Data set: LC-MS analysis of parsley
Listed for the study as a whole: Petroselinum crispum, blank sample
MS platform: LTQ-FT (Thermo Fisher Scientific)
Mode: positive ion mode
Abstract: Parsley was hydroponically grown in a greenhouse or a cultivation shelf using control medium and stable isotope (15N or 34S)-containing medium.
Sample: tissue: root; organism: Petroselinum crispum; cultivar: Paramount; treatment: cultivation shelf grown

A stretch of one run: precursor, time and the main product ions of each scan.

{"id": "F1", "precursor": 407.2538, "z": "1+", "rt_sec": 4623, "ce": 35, "masses": [264.2270, 296.2244, 347.3688, 361.3099, 362.2678, 375.3148, 379.2423, 389.3008, 390.2736], "heights": [4, 2, 13, 13, 61, 5, 100, 4, 10]}

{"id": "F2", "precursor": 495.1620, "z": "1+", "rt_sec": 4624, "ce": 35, "masses": [161.0642, 165.0376, 183.0874, 185.0611, 187.1177, 205.0790, 373.0926, 395.1609, 451.2862, 476.2855], "heights": [4, 4, 2, 12, 11, 15, 7, 100, 9, 2]}

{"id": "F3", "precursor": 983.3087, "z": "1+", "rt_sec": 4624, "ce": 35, "masses": [341.0109, 430.8770, 607.5784, 638.1269, 708.7201, 725.4296, 801.5465, 835.4149, 853.6810, 869.6337, 907.4126, 920.5693, 923.3853, 933.7540, 946.7277, 964.5901, 965.6226, 968.7443], "heights": [32, 24, 30, 24, 27, 30, 45, 67, 39, 37, 72, 25, 26, 41, 27, 100, 63, 29]}

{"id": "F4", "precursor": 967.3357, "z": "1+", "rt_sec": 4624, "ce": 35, "masses": [394.9498, 495.2002, 496.2249, 661.6747, 691.2380, 773.3862, 790.6376, 837.5679, 839.4273, 893.5701, 894.9018, 902.5455, 923.3433, 924.2819, 926.8450, 949.0898, 949.7382, 950.4008], "heights": [3, 100, 2, 5, 3, 2, 2, 6, 5, 3, 3, 3, 4, 4, 2, 3, 7, 3]}

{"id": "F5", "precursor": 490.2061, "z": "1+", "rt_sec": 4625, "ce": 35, "masses": [182.9374, 204.8139, 233.1017, 351.6546, 363.6719, 372.1367, 373.0727, 384.3187, 401.3243, 415.1875, 417.8307, 425.2973, 426.3913, 429.4653, 444.1288, 445.1470, 459.2429, 472.5596], "heights": [11, 6, 6, 7, 8, 27, 100, 8, 8, 6, 7, 9, 9, 5, 6, 13, 7, 45]}

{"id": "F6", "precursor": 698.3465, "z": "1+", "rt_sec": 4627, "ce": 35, "masses": [391.2598, 466.3359, 551.3768, 569.2861, 623.4802], "heights": [7, 3, 100, 11, 5]}

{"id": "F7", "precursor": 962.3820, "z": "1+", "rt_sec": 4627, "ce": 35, "masses": [391.3733, 409.3736, 447.3885, 701.2474, 726.5298, 729.6118, 733.8752, 786.9288, 787.9640, 816.6543, 842.2382, 843.4304, 871.6509, 917.1850, 928.0422, 928.9427, 930.0151, 945.3487], "heights": [36, 42, 33, 36, 34, 37, 28, 37, 41, 35, 42, 50, 37, 30, 41, 62, 47, 100]}

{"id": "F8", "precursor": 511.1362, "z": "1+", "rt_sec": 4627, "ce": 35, "masses": [205.1255, 301.1865, 307.0331, 339.3363, 343.0795, 381.1619, 411.0710, 423.2888, 428.1064, 439.2615, 451.2503, 453.3706, 465.1161, 475.3466, 479.3416, 487.7882, 492.2941, 493.3195], "heights": [14, 22, 12, 12, 8, 10, 100, 9, 11, 16, 22, 9, 18, 9, 14, 11, 30, 48]}

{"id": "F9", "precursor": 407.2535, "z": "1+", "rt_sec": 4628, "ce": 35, "masses": [264.2076, 265.1772, 296.2157, 297.2876, 347.2977, 348.3118, 362.3449, 363.3337, 375.3208, 376.3515, 379.2853, 380.3029, 389.3522, 390.3276, 391.3643], "heights": [4, 3, 4, 2, 12, 13, 66, 60, 9, 5, 100, 99, 5, 24, 13]}

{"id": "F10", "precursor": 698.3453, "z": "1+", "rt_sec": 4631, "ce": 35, "masses": [391.3957, 466.4678, 551.3957, 569.3445, 623.4726], "heights": [7, 2, 100, 11, 5]}

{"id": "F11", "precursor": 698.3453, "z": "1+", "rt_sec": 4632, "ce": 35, "masses": [391.2863, 392.4370, 466.3037, 551.4173, 552.4905, 569.2899, 570.3904, 623.4025, 624.5606], "heights": [8, 2, 3, 100, 36, 14, 4, 5, 3]}

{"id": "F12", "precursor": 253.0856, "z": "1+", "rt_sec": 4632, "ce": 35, "masses": [98.8661, 129.0972, 141.1206, 150.9812, 152.0947, 167.1792, 174.9989, 176.8911, 179.1215, 183.1421, 197.0411, 205.2230, 211.0395, 217.1384, 225.2248, 230.2394, 235.1680, 238.0854], "heights": [3, 10, 7, 100, 7, 3, 21, 19, 7, 5, 11, 4, 4, 9, 13, 3, 29, 20]}

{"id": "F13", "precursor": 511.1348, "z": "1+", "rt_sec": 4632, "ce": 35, "masses": [279.2787, 310.1714, 321.1400, 360.3325, 382.2202, 409.2805, 411.1371, 423.4213, 429.2581, 443.7532, 446.4244, 453.3610, 465.4399, 474.3266, 483.3622, 488.6766, 492.4802, 493.3639], "heights": [12, 15, 18, 13, 12, 16, 59, 16, 21, 14, 13, 18, 14, 13, 15, 13, 55, 100]}

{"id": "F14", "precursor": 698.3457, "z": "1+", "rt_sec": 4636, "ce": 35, "masses": [391.3756, 466.3293, 551.3945, 569.2863, 623.3637], "heights": [6, 3, 100, 10, 5]}

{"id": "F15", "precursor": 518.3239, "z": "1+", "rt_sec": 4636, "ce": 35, "masses": [184.1018, 500.3615], "heights": [34, 100]}

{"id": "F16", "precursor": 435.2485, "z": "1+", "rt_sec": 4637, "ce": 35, "masses": [403.2958, 417.2683], "heights": [100, 4]}

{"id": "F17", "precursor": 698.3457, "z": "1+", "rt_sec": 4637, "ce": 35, "masses": [391.3677, 392.3231, 466.2452, 551.3850, 552.4285, 569.3377, 570.3148, 623.4559, 624.5384, 681.4453], "heights": [7, 3, 3, 100, 54, 15, 5, 5, 4, 2]}

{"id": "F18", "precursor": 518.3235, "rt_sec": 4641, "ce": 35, "masses": [184.0555, 500.4135], "heights": [32, 100]}

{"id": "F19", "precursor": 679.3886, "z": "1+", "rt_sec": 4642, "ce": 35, "masses": [291.3393, 361.2091, 393.3297, 532.7281, 549.2770, 563.2698, 579.5571, 591.1773, 599.7756, 614.9055, 617.7483, 618.7359, 619.9766, 654.0613, 658.1126, 660.5239, 661.4954, 662.6688], "heights": [23, 20, 15, 15, 26, 24, 19, 32, 17, 18, 21, 16, 23, 41, 19, 49, 100, 23]}

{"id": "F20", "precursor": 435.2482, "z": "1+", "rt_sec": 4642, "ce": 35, "masses": [403.2744, 417.2537], "heights": [100, 4]}

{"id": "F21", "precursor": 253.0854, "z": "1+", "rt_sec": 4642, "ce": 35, "masses": [95.0139, 129.0832, 151.0141, 152.0286, 155.1623, 169.0266, 175.0264, 176.9975, 179.1228, 193.1344, 194.9668, 197.0427, 199.0778, 217.1122, 225.2005, 234.0800, 235.0871, 238.1099], "heights": [4, 11, 100, 7, 4, 7, 9, 12, 4, 4, 8, 8, 3, 7, 14, 6, 39, 16]}

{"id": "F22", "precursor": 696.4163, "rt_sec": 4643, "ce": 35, "masses": [233.8221, 259.3020, 315.9651, 337.1343, 389.3601, 548.9857, 566.6428, 567.4158, 573.9355, 595.2530, 606.9319, 621.3024, 626.8696, 650.1090, 663.9810, 665.7487, 677.8499, 678.7969], "heights": [27, 24, 37, 25, 42, 47, 34, 63, 33, 39, 33, 41, 27, 85, 26, 29, 88, 100]}

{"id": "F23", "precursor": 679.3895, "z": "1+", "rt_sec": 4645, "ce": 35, "masses": [245.1954, 341.2634, 342.1618, 503.4331, 549.5818, 557.2086, 569.3677, 597.5938, 598.7057, 599.6376, 606.5267, 621.6225, 630.1183, 635.8435, 637.7564, 643.4230, 660.9019, 661.6735], "heights": [7, 7, 14, 8, 8, 7, 13, 13, 8, 7, 15, 10, 14, 10, 14, 13, 27, 100]}

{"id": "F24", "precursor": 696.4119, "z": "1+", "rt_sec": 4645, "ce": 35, "masses": [234.1419, 354.9923, 375.3081, 389.4709, 449.2808, 462.5114, 479.1251, 516.6228, 544.4021, 548.5089, 549.3135, 616.8345, 641.8603, 650.6515, 665.2829, 677.4731, 678.4548, 679.8276], "heights": [73, 33, 25, 24, 27, 67, 23, 24, 26, 22, 80, 23, 21, 31, 32, 36, 100, 30]}

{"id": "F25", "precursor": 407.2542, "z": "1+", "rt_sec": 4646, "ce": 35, "masses": [264.3105, 296.2673, 347.3435, 361.3415, 362.2777, 375.2769, 379.3204, 389.3626, 390.3047], "heights": [4, 2, 15, 15, 61, 6, 100, 6, 14]}

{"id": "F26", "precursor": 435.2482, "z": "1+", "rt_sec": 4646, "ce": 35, "masses": [403.3029, 417.3232], "heights": [100, 7]}

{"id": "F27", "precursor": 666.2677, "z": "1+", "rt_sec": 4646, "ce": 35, "masses": [349.1051, 423.9827, 544.4951, 549.3516, 563.3323, 591.1530, 605.6771, 620.7819, 622.1860, 633.5676, 634.5229, 636.0860, 647.4404, 648.2822, 649.8023], "heights": [12, 5, 3, 3, 2, 100, 4, 2, 2, 2, 4, 2, 7, 8, 3]}

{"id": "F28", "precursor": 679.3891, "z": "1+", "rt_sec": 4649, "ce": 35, "masses": [330.3533, 352.1789, 405.2195, 489.6671, 491.3083, 517.3989, 550.3737, 554.9459, 558.3303, 581.4899, 619.1067, 620.4166, 634.5903, 635.5158, 644.1882, 649.4594, 660.7411, 661.5928], "heights": [13, 24, 15, 28, 15, 28, 17, 16, 15, 40, 13, 14, 65, 24, 17, 17, 100, 70]}

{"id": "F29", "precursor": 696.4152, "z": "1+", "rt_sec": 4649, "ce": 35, "masses": [234.1510, 235.2407, 314.2265, 355.2515, 389.4623, 462.3041, 516.9188, 549.4237, 566.8493, 617.3348, 622.7866, 637.5681, 653.9230, 660.7507, 661.4643, 668.4432, 677.4268, 678.4742], "heights": [66, 13, 12, 25, 43, 11, 35, 35, 35, 23, 12, 17, 14, 16, 16, 12, 12, 100]}

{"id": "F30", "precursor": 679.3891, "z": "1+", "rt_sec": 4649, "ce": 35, "masses": [334.9932, 384.2053, 425.2360, 464.5536, 506.9456, 508.5541, 534.2114, 554.1061, 580.6358, 584.3550, 605.2238, 611.4801, 619.9311, 635.2027, 648.8134, 649.4597, 662.4313, 663.4876], "heights": [12, 9, 8, 11, 18, 14, 10, 11, 19, 25, 8, 17, 8, 15, 10, 9, 100, 18]}

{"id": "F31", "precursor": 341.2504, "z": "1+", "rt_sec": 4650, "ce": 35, "masses": [109.0259, 121.1284, 135.0764, 149.0249, 161.0994, 231.1549, 247.2838, 299.2712, 305.3392, 323.2310], "heights": [2, 3, 3, 2, 2, 2, 5, 3, 3, 100]}

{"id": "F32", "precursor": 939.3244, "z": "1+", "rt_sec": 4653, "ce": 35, "masses": [599.0136, 631.3218, 680.5397, 717.2097, 754.4246, 757.5912, 810.4129, 849.5893, 855.1799, 876.8151, 878.7692, 902.4648, 906.4969, 910.6600, 919.4727, 920.4011, 921.7378, 931.8262], "heights": [24, 23, 18, 26, 15, 14, 20, 17, 20, 13, 21, 43, 38, 15, 37, 100, 63, 29]}

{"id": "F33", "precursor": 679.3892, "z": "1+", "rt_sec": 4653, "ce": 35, "masses": [404.2736, 413.4155, 439.0529, 463.3224, 512.4070, 526.4808, 552.4037, 592.5624, 604.5514, 615.6862, 621.6395, 634.3640, 636.3941, 648.4360, 651.7027, 661.7032, 662.6080, 663.9321], "heights": [32, 21, 19, 19, 30, 19, 26, 33, 21, 26, 63, 23, 32, 49, 21, 100, 78, 31]}

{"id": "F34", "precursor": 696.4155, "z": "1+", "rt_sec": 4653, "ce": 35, "masses": [234.0329, 389.4204, 523.3691, 550.3632, 561.2626, 567.4710, 568.2927, 608.7144, 623.3808, 635.8533, 636.9807, 639.6254, 651.1270, 666.6450, 673.9050, 678.6564, 679.4806, 680.5872], "heights": [17, 16, 22, 31, 28, 20, 15, 17, 30, 32, 18, 18, 18, 15, 16, 28, 100, 22]}

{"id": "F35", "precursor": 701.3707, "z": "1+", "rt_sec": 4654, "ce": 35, "masses": [539.4347, 540.5233, 553.4912, 683.4277, 684.5233], "heights": [100, 8, 3, 7, 2]}

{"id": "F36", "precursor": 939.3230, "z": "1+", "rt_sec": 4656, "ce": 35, "masses": [343.2473, 423.3503, 436.3866, 585.7780, 651.3309, 712.3735, 772.2806, 773.3642, 777.3011, 809.7092, 811.6406, 849.5395, 879.4842, 903.4899, 908.4080, 910.5571, 920.6042, 921.7004], "heights": [17, 19, 17, 19, 18, 16, 29, 32, 22, 28, 21, 24, 23, 30, 34, 16, 100, 33]}

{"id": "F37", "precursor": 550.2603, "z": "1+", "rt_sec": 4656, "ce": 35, "masses": [403.3124, 421.2074, 475.2313, 532.3846], "heights": [100, 8, 8, 5]}

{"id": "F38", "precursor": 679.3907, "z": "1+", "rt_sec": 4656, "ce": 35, "masses": [359.1661, 361.2866, 443.4669, 502.5198, 538.4547, 545.9416, 563.3864, 578.0265, 584.0227, 602.3463, 619.8783, 620.6605, 635.9240, 636.6463, 638.9257, 662.3694, 663.2736, 671.0099], "heights": [15, 14, 12, 13, 9, 21, 10, 18, 9, 9, 11, 17, 9, 16, 13, 100, 10, 13]}

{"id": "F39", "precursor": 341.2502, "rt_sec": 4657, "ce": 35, "masses": [121.0223, 135.1566, 147.0235, 149.1616, 305.3281, 323.2417], "heights": [4, 4, 3, 2, 3, 100]}

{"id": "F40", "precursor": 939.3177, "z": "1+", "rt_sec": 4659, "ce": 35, "masses": [489.3754, 526.3501, 606.3168, 619.6073, 651.6902, 742.0041, 751.3772, 756.3807, 772.4749, 800.4000, 802.3303, 834.8328, 863.5351, 898.3104, 902.3160, 906.3576, 920.4869, 921.2731], "heights": [24, 47, 36, 24, 27, 22, 22, 23, 31, 27, 25, 25, 20, 21, 100, 23, 73, 42]}

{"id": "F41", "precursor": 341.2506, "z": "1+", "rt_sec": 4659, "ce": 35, "masses": [121.0267, 135.0234, 149.1828, 217.1746, 305.2917, 323.2805], "heights": [3, 4, 2, 3, 3, 100]}

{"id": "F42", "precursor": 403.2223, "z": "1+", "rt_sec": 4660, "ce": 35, "masses": [188.1348, 257.2549, 272.1963, 273.1547, 274.2498, 283.2028, 290.3381, 305.1957, 307.2568, 316.1942, 333.2985, 340.3304, 357.2435, 358.2547, 368.2826, 375.2722, 385.4348, 386.3077], "heights": [8, 9, 4, 4, 19, 7, 11, 7, 6, 12, 12, 9, 7, 8, 5, 46, 33, 100]}

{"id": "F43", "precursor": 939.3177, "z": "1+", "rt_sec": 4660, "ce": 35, "masses": [549.3425, 553.1033, 563.3860, 662.9172, 673.5424, 674.4514, 759.7947, 801.0882, 810.5422, 811.3572, 843.7097, 859.2658, 870.9575, 908.4064, 909.0543, 917.5772, 921.5840, 922.6014], "heights": [43, 21, 23, 29, 20, 33, 26, 25, 28, 43, 37, 19, 19, 42, 22, 50, 100, 32]}

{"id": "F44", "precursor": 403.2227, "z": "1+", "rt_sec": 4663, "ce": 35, "masses": [188.1176, 257.1553, 272.1820, 274.2012, 276.1875, 289.2361, 290.2782, 305.3261, 307.2300, 316.2857, 333.1332, 340.3203, 357.1842, 358.2696, 368.3480, 375.2642, 385.2254, 386.2433], "heights": [6, 8, 5, 18, 5, 7, 11, 5, 5, 8, 11, 10, 8, 9, 5, 43, 25, 100]}

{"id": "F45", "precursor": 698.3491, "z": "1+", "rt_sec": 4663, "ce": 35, "masses": [391.4681, 423.4514, 466.3223, 551.4404, 569.3405, 623.4849, 680.3225], "heights": [5, 3, 14, 99, 100, 13, 13]}

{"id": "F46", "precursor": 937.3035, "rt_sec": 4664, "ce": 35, "masses": [437.5044, 493.4607, 547.5380, 678.0566, 730.8105, 735.5537, 740.9095, 773.3499, 774.7821, 799.4536, 808.6744, 809.5267, 816.0352, 817.0660, 844.6636, 882.7063, 918.1497, 919.0418], "heights": [23, 62, 25, 100, 50, 32, 30, 19, 32, 44, 22, 38, 66, 50, 30, 19, 32, 62]}

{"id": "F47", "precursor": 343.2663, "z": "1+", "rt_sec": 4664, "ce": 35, "masses": [307.3240, 325.3142], "heights": [4, 100]}

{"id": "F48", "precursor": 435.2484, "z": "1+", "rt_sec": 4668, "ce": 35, "masses": [239.1540, 403.2611, 417.1785], "heights": [3, 100, 22]}

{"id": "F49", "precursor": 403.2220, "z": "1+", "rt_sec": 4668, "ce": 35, "masses": [251.1872, 257.1811, 272.1773, 274.1954, 283.2504, 289.2435, 290.2988, 305.1585, 316.0946, 333.2122, 340.1806, 357.2682, 358.2897, 368.2245, 374.7395, 375.3899, 385.2322, 386.3523], "heights": [8, 9, 5, 16, 4, 4, 8, 7, 10, 11, 11, 10, 9, 7, 4, 56, 47, 100]}

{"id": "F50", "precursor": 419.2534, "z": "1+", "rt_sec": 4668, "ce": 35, "masses": [144.1082, 193.2154, 225.1731, 239.1223, 258.2651, 259.2064, 272.3053, 273.1304, 276.2550, 324.2177, 356.1859, 373.2965, 374.3662, 383.3139, 384.3726, 391.3983, 401.2879, 402.2636], "heights": [7, 3, 4, 17, 4, 6, 3, 6, 4, 3, 3, 9, 6, 32, 17, 4, 100, 60]}

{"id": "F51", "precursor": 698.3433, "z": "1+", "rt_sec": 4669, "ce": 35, "masses": [391.2329, 423.4181, 466.2849, 551.3580, 569.3448, 622.8065, 623.4426, 679.9189, 680.5875], "heights": [8, 4, 11, 100, 96, 3, 10, 7, 11]}

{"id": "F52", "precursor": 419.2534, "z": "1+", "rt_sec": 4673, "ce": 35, "masses": [143.9905, 193.1342, 210.1554, 225.1015, 239.0951, 258.2412, 259.1908, 267.1074, 276.3190, 324.2719, 356.3256, 373.3230, 374.2667, 383.3029, 384.3844, 391.2952, 401.2835, 402.3081], "heights": [8, 3, 3, 3, 16, 4, 5, 3, 4, 3, 3, 7, 4, 31, 21, 4, 100, 60]}

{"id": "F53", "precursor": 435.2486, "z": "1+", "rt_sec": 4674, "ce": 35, "masses": [144.0864, 160.9704, 179.1342, 187.1277, 239.1245, 267.1004, 275.2935, 389.3647, 391.3623, 399.2622, 400.2840, 403.2732, 417.2078, 418.1291], "heights": [2, 5, 2, 4, 7, 2, 2, 3, 3, 3, 4, 100, 64, 3]}

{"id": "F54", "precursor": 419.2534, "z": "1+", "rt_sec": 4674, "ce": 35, "masses": [144.0403, 193.1411, 210.1012, 225.1552, 239.1349, 259.2238, 260.1793, 276.2253, 356.3263, 373.3275, 374.2987, 383.3344, 384.3208, 385.3070, 391.3258, 401.2881, 402.2740, 403.3006], "heights": [11, 4, 4, 3, 20, 8, 4, 5, 4, 6, 6, 34, 32, 7, 4, 100, 98, 23]}

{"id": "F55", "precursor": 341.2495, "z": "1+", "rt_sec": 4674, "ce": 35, "masses": [307.3467, 325.3133, 326.2911], "heights": [4, 100, 3]}

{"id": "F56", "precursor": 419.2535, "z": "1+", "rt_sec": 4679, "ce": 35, "masses": [144.0232, 193.1342, 210.1524, 223.1948, 225.0091, 239.0884, 258.1942, 259.1928, 276.2316, 324.2366, 356.3026, 373.3379, 374.3049, 383.3360, 384.3892, 391.3889, 401.2909, 402.2753], "heights": [9, 4, 3, 3, 3, 19, 4, 8, 4, 3, 4, 9, 5, 36, 23, 4, 100, 65]}

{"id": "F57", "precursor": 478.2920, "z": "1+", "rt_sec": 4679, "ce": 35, "masses": [337.2974, 460.3105], "heights": [100, 5]}

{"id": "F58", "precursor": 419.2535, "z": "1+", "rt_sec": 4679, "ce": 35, "masses": [144.0015, 193.1438, 210.0814, 239.1499, 240.1407, 258.2475, 259.2137, 260.1905, 276.3324, 373.2976, 374.3212, 383.3179, 384.3199, 385.3015, 391.4027, 401.3050, 402.2764, 403.3640], "heights": [10, 3, 5, 20, 3, 4, 9, 3, 4, 6, 7, 35, 31, 6, 4, 100, 99, 20]}

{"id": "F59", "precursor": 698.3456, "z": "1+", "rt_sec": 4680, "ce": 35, "masses": [391.3839, 466.3307, 551.4484, 569.3022, 623.3997], "heights": [14, 5, 100, 19, 7]}

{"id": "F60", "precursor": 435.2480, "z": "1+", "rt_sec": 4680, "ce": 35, "masses": [144.0937, 161.0999, 170.0379, 179.1562, 187.1086, 239.1436, 267.1547, 275.1591, 389.3035, 391.3357, 399.3160, 400.3808, 403.2815, 417.1789, 418.2434], "heights": [5, 10, 2, 2, 6, 12, 2, 3, 5, 3, 4, 4, 40, 100, 5]}

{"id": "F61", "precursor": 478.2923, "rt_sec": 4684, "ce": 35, "masses": [337.2863, 460.2630], "heights": [100, 4]}

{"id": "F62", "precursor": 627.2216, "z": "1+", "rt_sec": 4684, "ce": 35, "masses": [299.1132, 351.2000, 365.1882, 463.3387, 471.2537, 485.2441, 488.4323, 489.1952, 591.2750, 608.5022, 609.2049], "heights": [6, 100, 8, 3, 5, 2, 7, 31, 4, 2, 12]}

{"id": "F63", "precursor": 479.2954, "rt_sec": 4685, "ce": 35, "masses": [337.3088, 338.3919, 460.2933, 461.2526], "heights": [100, 55, 5, 4]}

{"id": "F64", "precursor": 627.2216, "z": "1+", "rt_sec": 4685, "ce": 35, "masses": [299.1843, 351.1400, 352.1571, 365.2070, 471.2615, 485.2858, 488.3553, 489.0643, 503.1727, 506.8233, 591.2228, 609.1638], "heights": [5, 100, 4, 8, 6, 3, 6, 38, 2, 3, 4, 14]}

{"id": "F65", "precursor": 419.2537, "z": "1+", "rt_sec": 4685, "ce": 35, "masses": [144.0196, 193.1511, 239.0936, 240.1223, 258.2546, 259.1897, 260.2519, 267.1744, 276.2542, 373.3518, 374.2920, 383.3477, 384.3197, 385.3122, 391.3063, 401.3209, 402.2830, 403.2359], "heights": [11, 3, 20, 3, 3, 10, 3, 3, 4, 5, 6, 31, 30, 8, 4, 96, 100, 22]}

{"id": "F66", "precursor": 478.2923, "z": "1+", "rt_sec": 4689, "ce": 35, "masses": [337.2742, 460.3361], "heights": [100, 4]}

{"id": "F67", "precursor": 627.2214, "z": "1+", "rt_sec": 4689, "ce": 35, "masses": [299.1129, 351.1548, 365.1400, 463.3814, 471.2415, 485.2935, 488.3550, 489.1729, 503.1689, 507.1406, 591.3840, 608.6681, 609.2974], "heights": [5, 100, 9, 2, 6, 4, 4, 36, 2, 2, 3, 3, 11]}

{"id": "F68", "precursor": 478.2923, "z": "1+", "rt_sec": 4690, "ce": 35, "masses": [337.3224, 338.2978, 460.2252], "heights": [100, 35, 5]}

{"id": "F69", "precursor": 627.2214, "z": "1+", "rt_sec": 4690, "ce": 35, "masses": [299.2276, 351.1604, 365.1275, 445.2639, 471.3126, 485.2269, 488.9717, 503.1658, 507.1456, 591.3898, 609.1491], "heights": [5, 100, 7, 2, 4, 4, 45, 3, 3, 3, 14]}

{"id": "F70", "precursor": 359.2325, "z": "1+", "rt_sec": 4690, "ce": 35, "masses": [150.0392, 276.1786, 282.2839, 296.3099, 299.2249, 300.2528, 313.3153, 314.3035, 324.3521, 331.3097, 341.2445, 342.2890], "heights": [2, 9, 3, 3, 3, 4, 2, 11, 9, 12, 16, 100]}

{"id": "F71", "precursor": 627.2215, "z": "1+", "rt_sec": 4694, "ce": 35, "masses": [299.1366, 351.0966, 365.1251, 463.2720, 471.1705, 485.1706, 488.2942, 489.0021, 503.1642, 591.4154, 609.3636], "heights": [5, 100, 8, 2, 6, 3, 5, 30, 2, 3, 9]}

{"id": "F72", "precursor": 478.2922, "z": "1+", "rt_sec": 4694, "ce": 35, "masses": [337.3584, 338.3382, 460.2840], "heights": [100, 29, 4]}

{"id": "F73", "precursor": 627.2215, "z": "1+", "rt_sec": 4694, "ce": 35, "masses": [299.1390, 351.1486, 365.2010, 471.2253, 485.2302, 488.9887, 507.0784, 591.3614, 609.1963], "heights": [5, 100, 8, 4, 3, 47, 2, 4, 12]}

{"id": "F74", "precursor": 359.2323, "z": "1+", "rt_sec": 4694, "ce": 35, "masses": [149.9062, 276.1853, 282.3105, 296.2281, 299.2481, 300.2783, 314.3156, 317.3514, 324.2754, 331.3132, 341.2621, 342.3061], "heights": [2, 9, 4, 4, 3, 4, 11, 3, 9, 13, 18, 100]}
